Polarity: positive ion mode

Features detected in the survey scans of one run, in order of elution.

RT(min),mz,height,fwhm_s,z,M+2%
16.01,511.507,2.3e1,4,-,-
16.01,605.596,2.3e1,4,-,-
16.01,927.241,2.2e1,5,-,-
16.01,528.553,1.7e1,4,-,-
16.02,228.200,4.5e1,4,-,-
16.02,607.600,3.6e1,6,-,-
16.02,569.382,3.6e1,5,-,-
16.02,565.563,3.5e1,11,-,-
16.02,181.128,3.3e1,4,-,-
16.02,663.459,2.4e1,5,-,-
16.02,597.618,1.9e1,6,-,-
16.02,580.585,7.2e1,17,-,-
16.02,578.570,7.0e1,17,1,-
16.02,594.603,6.1e1,26,-,-
16.02,250.184,4.7e1,3,-,-
16.02,672.655,3.5e1,4,-,-
16.03,182.976,7.0e1,16,-,-
16.03,604.585,5.5e1,12,-,-
16.03,562.535,4.8e1,6,-,-
16.03,524.521,4.7e1,28,-,-
16.03,410.241,4.3e1,5,-,-
16.03,610.628,4.1e1,5,-,-
16.03,633.627,3.0e1,6,-,-
16.03,332.302,3.0e1,3,-,-
16.03,589.560,2.0e1,5,-,-
16.03,300.909,1.7e1,3,-,-
16.04,310.741,6.9e1,2,-,-
16.04,310.816,3.3e1,2,-,-
16.04,560.519,3.1e1,11,-,-
16.04,332.296,2.8e1,6,-,-
16.04,112.088,2.2e1,18,-,-
16.04,391.292,2.0e1,5,-,-
16.04,245.885,2.0e1,11,-,-
16.04,518.473,1.8e1,7,-,-
16.04,507.469,1.6e1,6,-,-
16.05,200.170,4.1e1,3,-,-
16.05,574.543,3.8e1,5,-,-
16.05,522.502,3.7e1,13,-,-
16.05,642.595,3.2e1,10,-,-
16.05,553.559,3.1e1,8,-,-
16.05,579.580,2.8e1,6,-,-
16.05,537.532,2.7e1,6,-,-
16.05,702.690,2.3e1,13,-,-
16.05,645.631,2.2e1,6,-,-
16.05,532.475,2.2e1,5,-,-
16.05,570.600,2.0e1,4,-,-
16.05,547.505,2.0e1,9,-,-
16.05,807.551,1.9e1,4,-,-
16.05,142.993,1.7e1,7,-,-
16.05,661.648,1.6e1,3,-,-
16.05,514.531,1.6e1,5,-,-
16.06,496.493,3.1e1,6,-,-
16.06,577.557,2.8e1,11,-,-
16.06,586.547,2.1e1,4,-,-
16.07,622.640,4.6e1,8,-,-
16.07,602.569,4.0e1,6,-,-
16.07,498.509,2.7e1,2,-,-
16.07,715.197,2.0e1,7,-,-
16.07,651.437,1.8e1,5,-,-
16.07,505.437,1.6e1,4,-,-
16.08,804.548,4.3e1,10,-,-
16.08,630.599,3.7e1,6,-,-
16.08,658.636,3.6e1,6,-,-
16.08,789.527,3.2e1,3,-,-
16.08,588.561,2.9e1,6,-,-
16.08,509.479,2.1e1,3,-,-
16.08,564.553,6.5e1,16,-,-
16.08,576.551,6.1e1,8,-,-
16.08,616.584,4.8e1,4,-,-
16.08,146.987,4.1e1,29,-,-
16.08,539.541,3.1e1,7,-,-
16.08,595.614,2.8e1,5,-,-
16.08,546.509,2.6e1,4,-,-
16.08,535.511,2.4e1,12,-,-
16.08,651.671,2.0e1,3,-,-
16.08,782.578,1.8e1,3,-,-
16.09,806.546,4.9e1,5,-,-
16.09,630.610,3.3e1,6,-,-
16.09,674.661,3.1e1,7,-,-
16.09,644.627,3.1e1,3,-,-
16.09,690.693,2.4e1,6,-,-
16.09,688.670,2.4e1,4,-,-
16.09,284.918,1.9e1,9,-,-
16.10,632.618,5.0e1,23,-,-
16.10,624.645,3.4e1,15,-,-
16.10,526.534,3.1e1,4,-,-
16.10,182.195,2.8e1,12,-,-
16.11,548.522,4.1e1,13,-,-
16.11,496.485,2.6e1,3,-,-
16.11,652.673,2.4e1,4,-,-
16.11,532.490,1.9e1,8,-,-
16.11,598.641,1.5e1,3,-,-
16.12,617.427,6.1e1,3,-,-
16.12,662.670,3.6e1,14,-,-
16.12,141.001,3.4e1,7,-,-
16.12,607.614,3.2e1,4,-,-
16.12,589.568,2.3e1,5,-,-
16.12,637.648,2.2e1,4,-,-
16.12,549.517,1.9e1,4,-,-
16.12,544.486,1.7e1,8,-,-
16.12,646.450,1.6e1,4,-,-
16.13,606.602,6.3e1,35,-,-
16.13,568.587,5.5e1,12,1,37
16.13,562.541,5.4e1,4,-,-
16.13,583.428,5.3e1,3,-,-
16.13,582.606,5.0e1,15,1,-
16.13,526.545,3.7e1,6,-,-
16.13,660.645,3.6e1,17,-,-
16.13,313.246,3.1e1,3,-,-
16.13,399.308,2.5e1,4,-,-
16.13,241.889,2.4e1,6,-,-
16.13,498.508,1.9e1,5,-,-
16.13,596.616,4.3e1,13,-,-
16.13,615.425,3.5e1,5,-,-
16.13,223.993,3.3e1,15,-,-
16.13,243.892,3.2e1,7,-,-
16.13,656.619,2.8e1,5,-,-
16.13,665.665,2.4e1,3,-,-
16.13,145.959,2.3e1,15,-,-
16.14,584.432,4.6e1,3,-,-
16.14,610.626,4.0e1,8,-,-
16.14,709.461,3.1e1,3,-,-
16.14,616.433,2.9e1,5,-,-
16.14,678.691,2.4e1,9,-,-
16.14,675.661,2.1e1,3,-,-
16.14,549.541,2.0e1,5,-,-
16.14,654.601,2.0e1,6,-,-
16.15,560.526,3.2e1,10,-,-
16.15,604.430,2.7e1,6,-,-
16.15,113.969,2.3e1,7,-,-
16.15,521.486,1.9e1,4,-,-
16.15,473.352,1.8e1,8,-,-
16.15,758.567,1.7e1,7,-,-
16.16,662.660,3.6e1,17,-,-
16.16,606.400,3.5e1,6,-,-
16.16,614.562,3.4e1,5,-,-
16.16,619.446,2.3e1,9,-,-
16.16,780.552,2.3e1,4,-,-
16.16,561.521,2.2e1,4,-,-
16.16,158.965,2.1e1,5,-,-
16.16,511.502,1.7e1,5,-,-
16.17,595.597,3.1e1,4,-,-
16.17,523.501,2.4e1,5,-,-
16.17,445.314,2.3e1,3,-,-
16.17,514.541,2.1e1,9,-,-
16.17,600.559,2.0e1,4,-,-
16.17,542.577,1.9e1,3,-,-
16.18,576.559,4.9e1,7,-,-
16.18,551.543,3.1e1,5,-,-
16.18,629.583,1.5e1,7,-,-
16.19,594.603,5.6e1,15,-,-
16.19,301.296,3.5e1,3,-,-
16.19,553.557,2.9e1,7,-,-
16.19,584.890,2.5e1,4,-,-
16.19,532.473,2.4e1,4,-,-
16.19,580.583,6.4e1,6,-,-
16.19,510.509,3.9e1,7,-,-
16.19,250.182,3.3e1,9,-,-
16.19,664.682,3.1e1,4,-,-
16.19,181.126,3.0e1,3,-,-
16.19,672.648,3.0e1,8,-,-
16.19,186.983,2.8e1,5,-,-
16.19,311.314,2.7e1,4,-,-
16.19,633.622,2.7e1,8,-,-
16.19,497.496,2.1e1,5,-,-
16.19,509.490,1.7e1,6,-,-
16.19,335.280,1.5e1,5,-,-
16.20,618.603,5.6e1,32,1,-
16.20,596.629,4.1e1,7,-,-
16.20,591.567,3.6e1,11,-,-
16.20,615.411,3.4e1,4,-,-
16.20,268.232,3.2e1,4,-,-
16.20,317.213,2.9e1,4,-,-
16.20,633.423,2.7e1,3,-,-
16.20,544.479,1.6e1,5,-,-
16.21,550.539,5.4e1,40,-,-
16.21,552.561,5.3e1,6,-,-
16.21,582.598,5.2e1,16,-,-
16.21,636.649,4.8e1,12,-,-
16.21,540.557,4.7e1,14,-,-
16.21,782.559,2.2e1,7,-,-
16.21,532.488,2.2e1,6,-,-
16.21,688.670,2.0e1,4,-,-
16.21,704.713,1.9e1,8,-,-
16.21,531.462,1.7e1,3,-,-
16.21,470.476,1.5e1,15,-,-
16.22,585.434,5.2e1,4,-,-
16.22,607.601,3.5e1,8,-,-
16.22,525.523,2.9e1,5,-,-
16.22,313.239,2.4e1,5,-,-
16.22,570.597,2.4e1,7,-,-
16.23,567.427,6.2e1,3,-,-
16.23,604.586,5.4e1,29,-,-
16.23,562.369,5.0e1,4,2,-
16.23,644.621,4.3e1,25,-,-
16.23,593.590,3.6e1,10,-,-
16.23,605.578,3.5e1,6,-,-
16.23,664.670,3.4e1,4,-,-
16.23,146.988,3.3e1,6,-,-
16.23,581.589,3.2e1,6,-,-
16.23,103.958,2.7e1,16,-,-
16.23,589.562,2.4e1,10,-,-
16.23,539.533,2.2e1,6,-,-
16.23,542.568,2.1e1,5,-,-
16.23,102.132,2.0e1,5,-,-
16.23,520.491,1.9e1,5,-,-
16.23,680.707,1.9e1,8,-,-
16.23,700.676,1.8e1,7,-,-
16.23,158.969,1.7e1,6,-,-
16.23,241.895,1.7e1,5,-,-
16.23,453.792,1.5e1,8,-,-
16.24,562.542,4.5e1,12,-,-
16.24,588.555,3.7e1,22,-,-
16.24,140.999,3.5e1,17,-,-
16.24,341.945,2.1e1,4,-,-
16.24,781.560,1.7e1,7,-,-
16.24,630.605,4.4e1,6,-,-
16.24,548.529,4.4e1,7,-,-
16.24,537.880,4.2e1,4,-,-
16.24,522.507,3.2e1,8,-,-
16.24,678.697,2.8e1,4,-,-
16.24,577.564,2.6e1,5,-,-
16.24,556.577,2.2e1,5,-,-
16.24,485.381,2.0e1,5,-,-
16.24,666.684,1.9e1,6,-,-
16.24,495.331,1.9e1,3,-,-
16.24,806.544,1.7e1,7,-,-
16.25,646.635,4.5e1,17,-,-
16.25,811.512,3.9e1,8,1,96
16.25,638.649,3.6e1,6,-,-
16.25,609.623,3.4e1,21,-,-
16.25,621.631,2.7e1,10,-,-
16.25,651.671,2.4e1,10,-,-
16.25,537.525,1.9e1,4,-,-
16.25,391.293,1.5e1,4,-,-
16.26,633.158,6.8e1,2,1,44
16.26,574.535,3.4e1,10,-,-
16.26,607.609,3.1e1,9,-,-
16.26,569.596,2.6e1,14,-,-
16.26,443.347,2.3e1,4,-,-
16.26,541.554,2.0e1,6,-,-
16.26,611.643,1.6e1,6,-,-
16.26,102.091,1.5e1,7,-,-
16.27,538.544,5.2e1,4,-,-
16.27,642.603,3.5e1,5,-,-
16.27,674.671,3.3e1,5,-,-
16.27,111.522,3.2e1,12,-,-
16.27,686.661,2.9e1,19,-,-
16.27,553.549,2.7e1,4,-,-
16.27,630.201,2.3e1,4,-,-
16.28,518.349,7.2e1,3,-,-
16.28,515.867,4.7e1,4,2,-
16.28,1013.693,4.2e1,3,-,-
16.28,518.842,3.4e1,4,-,-
16.28,567.567,3.2e1,6,-,-
16.28,642.217,3.1e1,3,-,-
16.28,513.394,2.6e1,5,-,-
16.28,583.612,1.8e1,3,-,-
16.29,552.553,5.2e1,14,-,-
16.29,663.464,2.8e1,3,-,-
16.29,780.549,2.6e1,4,-,-
16.29,625.650,2.5e1,4,-,-
16.29,628.581,2.4e1,7,-,-
16.30,634.639,4.5e1,7,-,-
16.30,579.571,3.4e1,8,-,-
16.30,401.293,3.2e1,17,-,-
16.30,600.553,2.5e1,3,-,-
16.30,313.240,2.5e1,6,-,-
16.30,637.655,2.3e1,4,-,-
16.30,547.505,2.0e1,4,-,-
16.30,556.586,2.0e1,6,-,-
16.30,338.345,6.8e1,9,-,-
16.30,534.506,3.4e1,14,-,-
16.30,970.690,3.3e1,4,-,-
16.30,676.670,3.3e1,10,-,-
16.30,581.593,3.0e1,5,-,-
16.30,638.669,2.9e1,3,-,-
16.30,217.108,2.3e1,7,-,-
16.30,575.538,2.2e1,12,-,-
16.30,573.423,1.8e1,3,-,-
16.31,648.648,5.0e1,27,-,-
16.31,582.607,5.0e1,5,-,-
16.31,493.854,4.4e1,3,-,-
16.31,184.990,4.2e1,6,-,-
16.31,548.524,4.1e1,7,-,-
16.31,602.571,4.0e1,9,-,-
16.31,964.717,2.7e1,5,-,-
16.31,663.653,2.7e1,3,-,-
16.31,586.541,2.7e1,10,-,-
16.31,510.507,2.6e1,5,-,-
16.31,453.790,2.4e1,10,-,-
16.31,702.695,2.0e1,12,-,-
16.32,622.640,5.0e1,8,-,-
16.32,496.327,4.7e1,4,2,-
16.32,567.581,2.9e1,5,-,-
16.33,592.587,5.7e1,7,-,-
16.33,596.609,4.8e1,11,1,-
16.33,555.578,2.7e1,10,-,-
16.33,243.892,2.4e1,12,-,-
16.33,472.351,2.3e1,4,-,-
16.34,620.615,5.6e1,6,1,-
16.34,920.698,5.2e1,5,1,-
16.34,474.321,3.3e1,3,1,-
16.34,471.828,3.2e1,5,-,-
16.34,487.368,2.3e1,6,-,-
16.34,635.635,2.2e1,6,-,-
16.34,429.312,2.1e1,4,-,-
16.34,457.350,1.7e1,3,-,-
16.35,926.640,7.1e1,2,-,-
16.35,678.690,2.6e1,11,-,-
16.35,341.275,2.3e1,5,-,-
16.35,708.525,2.0e1,6,-,-
16.35,559.499,1.9e1,9,-,-
16.35,469.359,1.7e1,6,-,-
16.35,629.586,1.6e1,4,-,-
16.35,565.554,2.8e1,7,-,-
16.35,570.475,2.8e1,3,-,-
16.35,666.716,2.4e1,4,-,-
16.35,533.475,2.4e1,7,-,-
16.35,217.111,2.4e1,12,-,-
16.35,640.593,2.4e1,3,-,-
16.35,355.289,1.7e1,5,-,-
16.35,142.989,1.6e1,4,-,-
16.36,385.296,2.7e1,3,-,-
16.36,763.519,2.5e1,3,-,-
16.36,551.543,2.4e1,7,-,-
16.37,876.672,5.9e1,4,1,-
16.37,568.586,5.6e1,7,-,-
16.37,536.524,4.1e1,9,-,-
16.37,554.565,4.1e1,10,-,-
16.37,931.565,3.7e1,5,-,-
16.37,357.266,3.6e1,26,-,-
16.37,560.521,2.7e1,6,-,-
16.37,449.822,2.2e1,2,-,-
16.37,663.664,2.0e1,3,-,-
16.37,673.640,1.6e1,4,-,-
16.37,653.668,1.6e1,3,-,-
16.38,666.688,2.7e1,4,-,-
16.38,674.656,2.7e1,7,-,-
16.38,647.641,2.3e1,13,-,-
16.38,535.507,2.0e1,6,-,-
16.38,665.687,1.9e1,6,-,-
16.39,536.518,3.9e1,6,-,-
16.39,611.628,1.6e1,4,-,-
16.40,662.667,3.5e1,4,-,-
16.40,182.975,3.3e1,4,-,-
16.40,140.996,2.5e1,6,-,-
16.40,631.595,2.5e1,6,-,-
16.40,676.689,2.4e1,4,-,-
16.40,688.680,2.2e1,3,-,-
16.40,612.633,2.1e1,9,-,-
16.40,523.502,1.8e1,4,-,-
16.40,518.473,1.6e1,4,-,-
16.41,608.617,6.2e1,44,-,-
16.41,602.574,4.3e1,6,-,-
16.41,650.667,3.1e1,8,-,-
16.41,429.326,2.7e1,3,-,-
16.41,413.276,2.5e1,5,-,-
16.41,846.653,2.5e1,3,-,-
16.41,407.333,1.6e1,4,-,-
16.41,538.540,4.8e1,6,1,-
16.41,534.510,2.8e1,3,-,-
16.41,556.581,2.1e1,8,-,-
16.42,524.517,4.6e1,12,-,-
16.42,650.654,3.3e1,13,-,-
16.42,649.657,1.9e1,10,-,-
16.42,485.375,1.9e1,4,-,-
16.42,498.496,1.8e1,5,-,-
16.42,339.348,1.8e1,8,-,-
16.43,578.568,5.7e1,11,-,-
16.43,562.526,3.8e1,6,-,-
16.43,582.609,3.7e1,3,1,40
16.43,690.693,1.8e1,6,-,-
16.43,691.691,1.6e1,4,-,-
16.44,802.622,3.0e1,5,1,-
16.44,551.535,2.9e1,3,-,-
16.44,112.091,2.1e1,9,-,-
16.44,589.553,2.0e1,7,-,-
16.44,223.993,2.0e1,4,-,-
16.45,610.635,4.1e1,23,1,-
16.45,406.338,4.1e1,8,-,-
16.45,646.640,3.0e1,3,-,-
16.45,664.674,2.9e1,15,-,-
16.45,484.402,2.4e1,3,-,-
16.45,533.505,2.1e1,4,-,-
16.45,665.665,2.0e1,3,-,-
16.46,630.602,3.5e1,7,-,-
16.46,574.545,3.3e1,8,-,-
16.46,546.513,2.6e1,5,-,-
16.46,588.546,2.6e1,4,-,-
16.46,600.557,2.3e1,3,-,-
16.46,635.638,2.2e1,4,-,-
16.46,273.172,1.8e1,7,-,-
16.46,575.528,1.7e1,5,-,-
16.46,576.557,4.3e1,13,-,-
16.46,765.521,4.1e1,4,-,-
16.46,105.959,1.6e1,10,-,-
16.46,136.028,1.5e1,6,-,-
16.47,146.985,4.8e1,32,-,-
16.47,139.990,3.9e1,5,-,-
